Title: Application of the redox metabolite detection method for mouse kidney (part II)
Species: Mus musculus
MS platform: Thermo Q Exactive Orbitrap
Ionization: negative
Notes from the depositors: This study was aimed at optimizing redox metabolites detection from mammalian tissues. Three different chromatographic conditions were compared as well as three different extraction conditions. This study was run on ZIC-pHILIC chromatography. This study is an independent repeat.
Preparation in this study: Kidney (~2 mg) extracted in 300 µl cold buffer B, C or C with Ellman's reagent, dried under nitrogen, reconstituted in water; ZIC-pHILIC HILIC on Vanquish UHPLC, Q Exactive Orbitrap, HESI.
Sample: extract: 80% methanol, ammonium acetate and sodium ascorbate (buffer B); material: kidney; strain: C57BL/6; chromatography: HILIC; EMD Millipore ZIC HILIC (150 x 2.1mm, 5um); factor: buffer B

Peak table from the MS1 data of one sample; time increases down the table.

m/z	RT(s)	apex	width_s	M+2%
339.037	685	3.6e5	17	-
356.388	686	3.0e5	13	-
241.072	686	1.6e5	15	-
505.109	686	1.2e5	13	-
347.069	686	8.5e4	12	-
297.017	686	7.0e4	15	-
319.037	687	7.8e4	14	-
295.108	687	7.1e4	16	-
267.038	688	1.9e5	12	-
267.289	688	1.0e5	11	-
383.001	689	7.5e4	21	-
76.970	690	4.2e5	24	-
261.073	690	3.9e5	13	-
304.079	690	3.3e5	12	-
403.113	690	2.5e5	14	-
102.056	690	2.4e5	15	-
285.024	690	2.2e5	17	-
407.065	690	2.2e5	13	-
361.019	690	1.7e5	22	-
551.154	690	1.4e5	8	-
382.093	690	1.2e5	12	-
172.025	690	8.9e4	13	-
279.036	690	7.4e4	14	-
325.016	690	7.1e4	15	-
331.070	691	1.3e5	13	-
348.105	692	1.8e5	12	-
187.025	692	1.0e5	15	-
288.084	692	8.7e4	15	-
285.121	692	7.4e4	13	-
318.096	695	6.7e5	4	-
78.959	695	5.9e5	26	-
115.076	695	4.7e5	15	-
214.049	695	4.2e5	9	-
89.024	695	3.5e5	159	-
195.051	695	3.0e5	13	-
347.041	695	2.4e5	4	-
145.062	695	2.2e5	9	-
260.125	695	2.2e5	14	-
308.099	695	2.1e5	5	-
189.088	695	2.1e5	15	-
180.060	695	1.8e5	9	-
323.029	695	1.6e5	5	-
565.050	695	1.4e5	4	-
88.040	695	1.1e5	9	-
239.017	695	1.1e5	5	-
294.083	695	9.7e4	5	-
662.104	695	9.7e4	7	-
175.999	695	9.2e4	11	-
338.067	695	8.9e4	13	-
277.033	695	7.7e4	5	-
606.075	695	7.1e4	7	-
353.005	697	3.2e5	12	-
302.065	697	1.3e5	13	-
158.944	697	9.5e4	22	-
158.010	697	8.4e4	17	-
288.950	699	5.4e5	11	-
210.972	699	3.6e5	15	-
236.024	699	2.1e5	13	-
262.953	699	1.6e5	9	-
156.943	699	1.4e5	26	-
209.976	699	1.0e5	15	-
188.939	699	9.2e4	20	-
256.986	699	8.5e4	20	-
140.978	699	8.4e4	22	-
272.883	699	7.2e4	10	-
287.953	700	1.3e5	11	-
366.928	701	7.6e4	10	-
216.981	703	5.3e5	20	-
244.952	703	4.1e5	11	-
321.131	703	3.7e5	15	-
313.004	703	1.7e5	59	-
322.930	703	1.5e5	10	-
226.942	703	1.0e5	12	-
270.939	703	9.5e4	11	-
171.066	703	8.5e4	422	-
247.057	705	4.5e5	12	-
588.076	705	2.7e5	15	-
259.013	705	1.8e5	24	-
365.019	705	1.1e5	10	-
293.534	705	8.3e4	10	-
200.986	705	7.5e4	37	-
336.058	707	5.7e5	13	-
655.111	707	1.8e5	17	-
91.022	708	5.2e5	83	-
115.076	708	4.4e5	30	-
168.964	708	2.0e5	20	-
649.096	708	1.3e5	12	28
229.047	708	1.1e5	15	-
184.958	708	8.7e4	15	-
339.027	709	1.3e5	20	-
334.026	709	9.0e4	15	-
306.067	710	6.6e5	11	-
273.002	710	5.0e5	12	-
667.067	710	4.6e5	15	50
171.007	710	4.4e5	15	-
731.099	710	3.7e5	13	19
138.971	710	3.0e5	15	-
207.015	710	2.7e5	15	-
333.029	710	1.7e5	16	-
214.049	710	1.5e5	15	-
203.043	710	1.2e5	11	-
308.099	710	1.0e5	6	-
136.033	710	9.5e4	17	-
152.535	710	7.4e4	13	-
232.925	710	7.4e4	7	-
565.050	710	7.2e4	15	-
186.004	710	7.0e4	13	-
304.061	711	8.6e4	15	-
98.956	712	2.8e5	15	-
275.017	712	2.1e5	14	-
665.217	712	1.9e5	16	7
829.068	712	1.1e5	11	-
174.041	712	1.0e5	13	-
370.970	712	9.6e4	10	-
216.910	714	6.1e5	13	-
174.938	714	5.0e5	13	-
118.942	714	4.2e5	22	-
111.009	714	4.0e5	9	-
252.915	714	3.5e5	9	-
194.937	714	2.6e5	15	-
270.925	714	1.5e5	10	-
753.085	714	9.9e4	20	-
152.918	714	9.4e4	17	-
232.884	714	7.5e4	11	-
218.905	714	7.3e4	11	-
218.944	714	7.2e4	17	-
288.987	714	7.2e4	9	-
348.903	714	7.0e4	12	-
361.042	715	1.6e5	12	-
652.093	715	7.3e4	10	-
294.994	716	5.6e5	11	-
286.060	716	4.8e5	4	-
318.096	716	3.5e5	13	-
276.558	716	2.1e5	15	-
158.935	716	1.4e5	22	-
189.041	716	1.3e5	20	-
191.010	716	1.2e5	11	-
482.962	716	8.6e4	14	-
293.997	718	1.5e5	11	-
216.919	718	1.2e5	22	-
191.027	718	9.8e4	15	-
169.087	718	7.1e4	44	-
372.971	720	2.2e5	9	-
576.107	721	8.4e4	10	-
187.025	721	7.4e4	17	-
302.065	722	1.9e5	15	-
325.083	722	7.1e4	13	-
94.993	723	1.5e5	89	-
175.032	723	1.1e5	9	-
201.136	723	1.0e5	22	-
360.971	725	1.4e5	17	-
216.929	725	8.3e4	39	-
307.151	726	9.3e4	28	-
121.030	727	4.1e5	61	-
131.035	727	2.0e5	20	-
158.944	727	1.6e5	155	-
175.018	727	1.0e5	9	-
168.991	727	1.0e5	15	-
152.927	727	8.4e4	100	-
286.060	732	1.0e5	9	-
357.083	732	9.5e4	15	-
462.067	734	4.8e5	13	-
197.987	734	2.7e5	26	-
604.071	734	2.1e5	15	10
230.530	735	5.6e5	12	-
484.049	735	8.7e4	12	-
116.929	736	4.3e5	31	-
192.920	736	1.0e5	131	-
369.000	736	9.8e4	17	-
478.088	737	2.9e5	12	-
463.071	737	7.3e4	13	-
640.143	738	5.0e5	14	-
409.174	738	9.5e4	14	-
413.205	738	7.0e4	15	-
404.132	741	1.1e5	13	-
84.009	742	5.6e5	17	-
146.046	742	4.8e5	11	-
286.060	742	2.9e5	7	-
171.007	742	1.6e5	9	-
78.959	742	1.5e5	9	-
318.096	742	1.2e5	7	-
195.051	742	1.1e5	13	-
214.049	742	8.7e4	9	-
427.184	744	1.3e5	14	-
740.191	745	5.6e5	15	13
116.960	745	2.1e5	11	-
246.058	745	1.2e5	13	-
369.591	747	3.4e5	13	-
625.189	747	2.2e5	14	9
161.009	747	1.4e5	22	-
762.175	747	1.0e5	15	-
264.952	749	9.9e4	53	-
313.931	749	7.8e4	29	-
116.929	753	5.3e5	15	-
224.916	753	1.6e5	134	-
304.061	760	2.1e5	15	-
78.959	760	1.3e5	11	-
261.007	762	3.7e5	18	-
332.975	762	7.6e4	16	-
85.030	764	4.6e5	15	-
